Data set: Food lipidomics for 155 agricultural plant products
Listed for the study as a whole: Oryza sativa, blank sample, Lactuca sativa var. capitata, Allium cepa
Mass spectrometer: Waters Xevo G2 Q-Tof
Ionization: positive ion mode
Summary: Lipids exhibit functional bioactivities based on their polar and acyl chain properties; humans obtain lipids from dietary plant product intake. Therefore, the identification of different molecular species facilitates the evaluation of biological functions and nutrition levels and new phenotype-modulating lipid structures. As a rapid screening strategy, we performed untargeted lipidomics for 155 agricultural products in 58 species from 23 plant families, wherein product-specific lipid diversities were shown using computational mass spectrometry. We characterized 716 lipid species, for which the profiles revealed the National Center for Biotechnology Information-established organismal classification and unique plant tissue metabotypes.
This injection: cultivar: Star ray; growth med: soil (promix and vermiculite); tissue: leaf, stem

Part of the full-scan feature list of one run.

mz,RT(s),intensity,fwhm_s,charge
715.511,701,4.2e2,4,-
167.034,701,3.9e2,6,-
129.102,701,5.3e2,6,-
217.110,701,3.8e2,2,-
907.530,701,3.0e2,2,-
188.958,702,1.0e3,18,-
712.497,702,4.2e2,3,-
536.434,702,3.8e2,8,-
893.536,702,4.4e2,3,1
149.021,703,1.1e3,2,-
190.958,703,1.1e3,6,-
688.497,703,5.4e2,6,-
183.150,703,6.3e2,1,-
872.567,703,5.3e2,2,-
139.121,703,3.6e2,1,-
169.136,704,7.4e2,4,-
234.052,704,3.2e2,1,-
536.433,704,6.4e2,2,-
690.525,704,3.5e2,3,-
111.091,705,3.8e2,3,-
170.131,705,9.2e2,8,-
712.491,705,6.5e2,6,-
714.486,705,3.1e2,1,-
871.583,706,7.5e2,2,-
695.447,706,6.2e2,2,-
241.205,706,4.5e2,1,-
149.019,706,4.1e2,5,-
895.542,706,5.0e2,2,-
188.201,706,3.0e2,4,-
695.466,706,3.7e2,2,-
338.337,706,3.0e2,2,-
690.505,707,7.8e2,2,-
872.561,707,3.6e2,2,-
409.379,707,3.6e2,2,-
125.104,707,3.3e2,1,-
151.118,707,3.7e2,2,-
241.202,708,3.4e2,2,-
199.169,708,3.1e2,3,-
190.959,708,6.5e2,3,-
758.563,708,4.4e2,4,-
782.573,708,3.2e2,3,-
155.122,708,3.1e2,3,-
714.510,709,8.3e2,10,-
125.111,709,6.7e2,1,-
537.441,709,4.3e2,2,-
149.027,709,6.6e2,3,-
692.508,709,3.0e2,2,-
872.565,710,6.7e2,3,-
792.562,710,5.2e2,2,-
717.427,710,4.1e2,2,-
780.576,710,3.1e2,2,-
780.538,710,7.1e2,1,-
695.451,710,4.2e2,3,-
147.935,710,8.8e2,4,-
712.504,710,6.0e2,2,1
171.147,710,5.1e2,2,-
575.491,710,3.9e2,2,-
1387.295,711,3.2e2,2,-
871.575,711,9.6e2,4,-
695.465,711,5.3e2,2,1
129.106,711,3.1e2,3,-
892.529,711,4.0e2,1,-
894.551,711,3.5e2,8,-
149.018,712,5.5e2,2,-
714.521,712,6.0e2,1,1
536.433,712,5.8e2,2,-
715.506,712,3.6e2,2,-
712.491,712,5.0e2,4,-
241.201,712,4.8e2,1,-
688.494,712,4.6e2,2,-
712.476,712,3.9e2,4,-
717.453,713,3.3e2,6,-
190.958,713,9.0e2,3,-
149.027,713,3.9e2,1,-
392.286,713,5.3e2,4,-
756.551,714,3.0e2,5,-
139.118,715,4.2e2,1,-
691.517,715,3.8e2,6,-
599.503,715,4.2e2,2,-
279.157,715,3.3e2,8,-
872.565,716,4.4e2,4,-
713.490,716,4.1e2,2,-
691.496,716,4.3e2,1,-
718.416,716,3.6e2,2,-
171.130,716,3.6e2,2,-
190.958,716,7.1e2,2,-
893.533,716,4.9e2,2,-
125.109,716,3.2e2,4,-
712.501,717,5.2e2,3,-
169.135,717,5.9e2,6,-
893.549,717,5.2e2,5,-
436.343,717,3.2e2,2,-
183.150,717,4.0e2,7,-
155.117,717,4.0e2,3,-
714.497,718,1.2e3,4,-
170.131,718,1.1e3,7,-
536.433,718,6.6e2,2,-
167.036,718,3.3e2,5,-
688.490,718,3.7e2,2,-
714.512,719,1.0e3,4,-
